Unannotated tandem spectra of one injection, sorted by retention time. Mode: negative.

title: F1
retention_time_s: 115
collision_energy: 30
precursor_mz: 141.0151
data:
  - [72.9250, 834]
  - [77.9963, 747]
  - [86.0650, 720]
  - [87.0321, 742]
  - [90.0964, 750]
  - [91.1160, 810]
  - [112.0290, 740]
  - [116.9483, 739]
  - [128.0592, 999]
  - [131.8663, 771]

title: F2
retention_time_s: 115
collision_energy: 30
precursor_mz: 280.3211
data:
  - [70.0570, 999]
  - [70.0617, 534]
  - [262.2241, 451]

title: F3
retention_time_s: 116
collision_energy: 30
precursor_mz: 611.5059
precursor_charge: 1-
data:
  - [279.2315, 999]

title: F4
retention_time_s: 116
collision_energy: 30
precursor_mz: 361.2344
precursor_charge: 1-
data:
  - [279.2316, 999]
  - [361.2346, 129]

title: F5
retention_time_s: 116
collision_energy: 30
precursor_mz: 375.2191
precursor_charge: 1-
data:
  - [279.2316, 999]

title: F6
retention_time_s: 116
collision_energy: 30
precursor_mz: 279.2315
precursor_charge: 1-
data:
  - [196.8518, 23]
  - [279.2316, 999]

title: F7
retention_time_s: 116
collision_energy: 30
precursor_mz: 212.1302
data:
  - [92.0488, 290]
  - [136.0418, 222]
  - [140.9996, 306]
  - [146.0959, 392]
  - [148.1115, 999]
  - [156.0106, 204]

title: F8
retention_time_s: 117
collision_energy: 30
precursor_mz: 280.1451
data:
  - [70.0569, 999]
  - [70.0617, 444]
  - [262.2249, 419]

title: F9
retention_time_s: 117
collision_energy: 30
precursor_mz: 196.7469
data:
  - [73.1379, 995]
  - [136.0168, 964]
  - [164.1940, 999]

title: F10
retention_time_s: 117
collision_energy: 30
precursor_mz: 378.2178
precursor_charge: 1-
data:
  - [279.2317, 377]
  - [280.2351, 999]

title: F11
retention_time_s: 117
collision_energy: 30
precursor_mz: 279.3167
data:
  - [279.1609, 7]
  - [279.2316, 999]
  - [279.3034, 5]

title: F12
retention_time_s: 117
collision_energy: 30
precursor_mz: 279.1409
data:
  - [198.5486, 999]

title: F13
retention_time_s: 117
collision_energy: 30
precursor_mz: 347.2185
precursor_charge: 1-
data:
  - [279.2317, 999]
  - [347.2187, 197]

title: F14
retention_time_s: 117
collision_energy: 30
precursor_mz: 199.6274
data:
  - [96.3827, 999]
  - [166.4107, 943]
  - [180.2217, 929]

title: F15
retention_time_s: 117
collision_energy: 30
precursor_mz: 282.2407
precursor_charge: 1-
data:
  - [199.6136, 10]
  - [282.2407, 999]

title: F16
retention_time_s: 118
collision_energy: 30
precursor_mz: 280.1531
data:
  - [70.0568, 999]
  - [70.0617, 681]

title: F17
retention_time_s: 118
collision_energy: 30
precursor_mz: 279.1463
data:
  - [279.1610, 8]
  - [279.2315, 999]

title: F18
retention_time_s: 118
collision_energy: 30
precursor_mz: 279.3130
data:
  - [279.1380, 7]
  - [279.2316, 999]
  - [279.3051, 12]

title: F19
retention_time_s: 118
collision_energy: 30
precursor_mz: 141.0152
data:
  - [108.4670, 538]
  - [108.6636, 588]
  - [141.0190, 999]

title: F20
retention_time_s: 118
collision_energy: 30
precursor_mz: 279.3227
data:
  - [279.1430, 6]
  - [279.1564, 7]
  - [279.2316, 999]
  - [279.3037, 8]

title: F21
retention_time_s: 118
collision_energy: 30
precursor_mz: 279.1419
data:
  - [279.1584, 9]
  - [279.2316, 999]
  - [279.3253, 7]

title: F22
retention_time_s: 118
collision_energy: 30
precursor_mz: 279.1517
data:
  - [279.2315, 999]
  - [279.3059, 12]

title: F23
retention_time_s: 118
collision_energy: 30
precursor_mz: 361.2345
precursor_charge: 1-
data:
  - [279.2315, 999]
  - [361.2347, 160]

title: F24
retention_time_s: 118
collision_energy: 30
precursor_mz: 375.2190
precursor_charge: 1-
data:
  - [279.2316, 999]

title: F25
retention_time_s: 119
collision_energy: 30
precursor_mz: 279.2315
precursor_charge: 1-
data:
  - [196.8523, 22]
  - [279.2317, 999]

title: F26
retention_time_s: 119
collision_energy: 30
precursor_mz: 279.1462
data:
  - [279.1431, 5]
  - [279.1568, 7]
  - [279.2315, 999]
  - [279.3033, 8]

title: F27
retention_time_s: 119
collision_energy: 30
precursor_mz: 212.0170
data:
  - [92.0489, 325]
  - [134.0261, 53]
  - [136.0421, 237]
  - [140.9998, 314]
  - [146.0959, 476]
  - [148.1115, 999]
  - [156.0108, 207]

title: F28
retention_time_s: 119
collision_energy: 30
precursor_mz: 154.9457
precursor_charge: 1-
data:
  - [154.9456, 999]

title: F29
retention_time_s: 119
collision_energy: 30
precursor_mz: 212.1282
data:
  - [92.0489, 321]
  - [136.0421, 265]
  - [140.9998, 313]
  - [146.0957, 472]
  - [148.1115, 999]
  - [156.0107, 214]

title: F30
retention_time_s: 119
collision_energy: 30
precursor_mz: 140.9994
data:
  - [140.2948, 755]
  - [141.0185, 999]

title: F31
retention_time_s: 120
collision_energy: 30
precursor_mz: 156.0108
data:
  - [78.9716, 20]
  - [79.9797, 20]
  - [92.0489, 467]
  - [156.0108, 999]

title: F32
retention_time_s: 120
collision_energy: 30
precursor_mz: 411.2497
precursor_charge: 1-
data:
  - [130.1192, 22]
  - [197.1173, 100]
  - [197.1386, 46]
  - [258.9096, 23]
  - [285.2577, 38]
  - [304.2092, 40]
  - [329.2469, 999]
  - [393.2359, 24]
  - [411.2509, 160]

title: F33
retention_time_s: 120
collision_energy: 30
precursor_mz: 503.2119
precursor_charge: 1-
data:
  - [114.1019, 39]
  - [154.9456, 842]
  - [172.9565, 999]
  - [329.2486, 325]
  - [334.1436, 45]
  - [340.2323, 42]
  - [390.6548, 43]
  - [470.0474, 53]

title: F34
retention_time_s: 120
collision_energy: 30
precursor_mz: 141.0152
data:
  - [72.6008, 934]
  - [75.9501, 999]
  - [101.9814, 993]
  - [120.9656, 922]
  - [133.3711, 890]

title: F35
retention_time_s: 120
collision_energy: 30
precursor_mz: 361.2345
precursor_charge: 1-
data:
  - [279.2316, 999]
  - [361.2342, 162]

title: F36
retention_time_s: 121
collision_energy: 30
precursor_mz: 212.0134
data:
  - [92.0489, 326]
  - [134.0268, 61]
  - [136.0420, 232]
  - [140.9998, 348]
  - [146.0958, 469]
  - [148.1115, 999]
  - [156.0110, 241]

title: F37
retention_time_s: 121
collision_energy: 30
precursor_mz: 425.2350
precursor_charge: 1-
data:
  - [108.8957, 89]
  - [125.1582, 92]
  - [144.9731, 108]
  - [203.2203, 108]
  - [273.8113, 87]
  - [276.8279, 82]
  - [317.6835, 111]
  - [329.2473, 999]
  - [385.8771, 96]

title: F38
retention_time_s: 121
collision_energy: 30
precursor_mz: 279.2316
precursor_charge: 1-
data:
  - [198.7987, 11]
  - [279.2316, 999]

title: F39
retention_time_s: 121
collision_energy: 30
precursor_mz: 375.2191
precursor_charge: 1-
data:
  - [274.8803, 37]
  - [279.2316, 999]
  - [292.8922, 22]
  - [314.8723, 96]

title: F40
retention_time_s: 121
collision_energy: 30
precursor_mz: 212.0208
data:
  - [92.0490, 336]
  - [134.0267, 53]
  - [136.0420, 219]
  - [140.9998, 344]
  - [146.0958, 496]
  - [148.1115, 999]
  - [156.0109, 222]
  - [212.0238, 92]

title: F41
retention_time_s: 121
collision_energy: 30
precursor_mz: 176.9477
data:
  - [94.9787, 78]
  - [156.9413, 999]
  - [158.9369, 105]
  - [176.9478, 188]

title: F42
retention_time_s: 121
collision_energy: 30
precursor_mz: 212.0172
data:
  - [92.0489, 317]
  - [134.0265, 47]
  - [136.0418, 242]
  - [140.9998, 337]
  - [146.0958, 506]
  - [148.1114, 999]
  - [156.0106, 236]

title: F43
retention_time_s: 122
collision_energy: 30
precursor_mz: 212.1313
data:
  - [92.0489, 311]
  - [134.0265, 57]
  - [136.0420, 239]
  - [140.9998, 294]
  - [146.0958, 483]
  - [148.1115, 999]
  - [156.0108, 231]

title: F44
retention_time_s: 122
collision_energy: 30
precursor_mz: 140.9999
data:
  - [75.0958, 898]
  - [79.9194, 929]
  - [83.8963, 878]
  - [86.9444, 911]
  - [87.9489, 846]
  - [91.0928, 807]
  - [93.0884, 757]
  - [103.9227, 941]
  - [108.1419, 767]
  - [115.0665, 999]

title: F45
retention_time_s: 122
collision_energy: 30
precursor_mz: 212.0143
data:
  - [92.0489, 314]
  - [134.0261, 63]
  - [136.0419, 258]
  - [140.9997, 348]
  - [146.0958, 477]
  - [148.1114, 999]
  - [156.0108, 220]

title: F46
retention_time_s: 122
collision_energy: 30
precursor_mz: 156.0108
data:
  - [78.9715, 16]
  - [79.9794, 20]
  - [92.0489, 475]
  - [156.0108, 999]

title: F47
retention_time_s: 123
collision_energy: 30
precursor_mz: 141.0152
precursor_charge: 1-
data:
  - [96.0282, 683]
  - [114.0077, 763]
  - [126.0585, 780]
  - [141.0190, 999]

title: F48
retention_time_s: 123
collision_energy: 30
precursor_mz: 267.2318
data:
  - [203.2169, 9]
  - [267.2318, 999]

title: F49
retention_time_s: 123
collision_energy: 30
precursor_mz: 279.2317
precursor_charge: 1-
data:
  - [198.3648, 11]
  - [279.2316, 999]

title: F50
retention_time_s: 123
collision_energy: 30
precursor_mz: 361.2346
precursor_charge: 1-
data:
  - [201.3783, 31]
  - [279.2318, 999]
  - [361.2358, 127]

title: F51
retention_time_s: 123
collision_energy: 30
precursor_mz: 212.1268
data:
  - [92.0489, 318]
  - [134.0266, 62]
  - [136.0421, 220]
  - [140.9997, 320]
  - [146.0957, 488]
  - [148.1114, 999]
  - [156.0107, 211]

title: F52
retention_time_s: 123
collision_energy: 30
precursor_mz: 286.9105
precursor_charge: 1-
data:
  - [214.9134, 68]
  - [232.9234, 999]

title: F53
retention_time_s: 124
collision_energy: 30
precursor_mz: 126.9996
data:
  - [79.6285, 811]
  - [95.9349, 999]
  - [109.7252, 825]

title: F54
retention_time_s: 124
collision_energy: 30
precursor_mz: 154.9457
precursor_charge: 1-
data:
  - [72.9913, 10]
  - [154.9457, 999]

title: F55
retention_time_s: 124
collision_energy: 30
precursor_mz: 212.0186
data:
  - [92.0489, 350]
  - [134.0263, 61]
  - [136.0421, 216]
  - [140.9998, 345]
  - [146.0958, 482]
  - [148.1115, 999]
  - [156.0108, 241]

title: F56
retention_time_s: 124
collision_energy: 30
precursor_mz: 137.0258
data:
  - [76.9685, 141]
  - [87.4983, 111]
  - [94.9788, 999]
  - [116.2377, 93]
  - [127.8867, 89]

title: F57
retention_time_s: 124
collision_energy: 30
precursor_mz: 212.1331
data:
  - [92.0489, 310]
  - [136.0419, 251]
  - [140.9998, 324]
  - [146.0958, 471]
  - [148.1115, 999]
  - [156.0108, 204]

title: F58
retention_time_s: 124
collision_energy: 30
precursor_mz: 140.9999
data:
  - [70.8857, 792]
  - [75.9139, 928]
  - [77.0904, 836]
  - [85.0559, 866]
  - [99.9058, 999]
  - [117.0845, 946]
  - [122.0171, 871]
  - [122.1425, 972]
  - [128.0800, 904]
  - [128.9852, 942]

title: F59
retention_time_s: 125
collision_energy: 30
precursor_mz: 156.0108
data:
  - [78.9716, 40]
  - [79.9793, 22]
  - [92.0489, 460]
  - [156.0108, 999]

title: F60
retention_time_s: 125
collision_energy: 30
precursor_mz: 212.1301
data:
  - [92.0489, 340]
  - [134.0264, 57]
  - [136.0417, 207]
  - [140.9998, 362]
  - [146.0958, 476]
  - [148.1115, 999]
  - [156.0108, 219]

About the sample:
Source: Homo sapiens
Acquired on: Thermo Q Exactive Plus Orbitrap
Preparation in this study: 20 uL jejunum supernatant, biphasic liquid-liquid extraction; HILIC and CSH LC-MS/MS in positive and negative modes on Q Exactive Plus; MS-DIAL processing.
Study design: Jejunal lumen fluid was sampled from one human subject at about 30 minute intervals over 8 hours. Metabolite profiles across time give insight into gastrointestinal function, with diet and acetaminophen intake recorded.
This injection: method: CSH, negative mode; time: time point 3; material: jejunum lumen supernatant; factor: Time point 3
Dataset: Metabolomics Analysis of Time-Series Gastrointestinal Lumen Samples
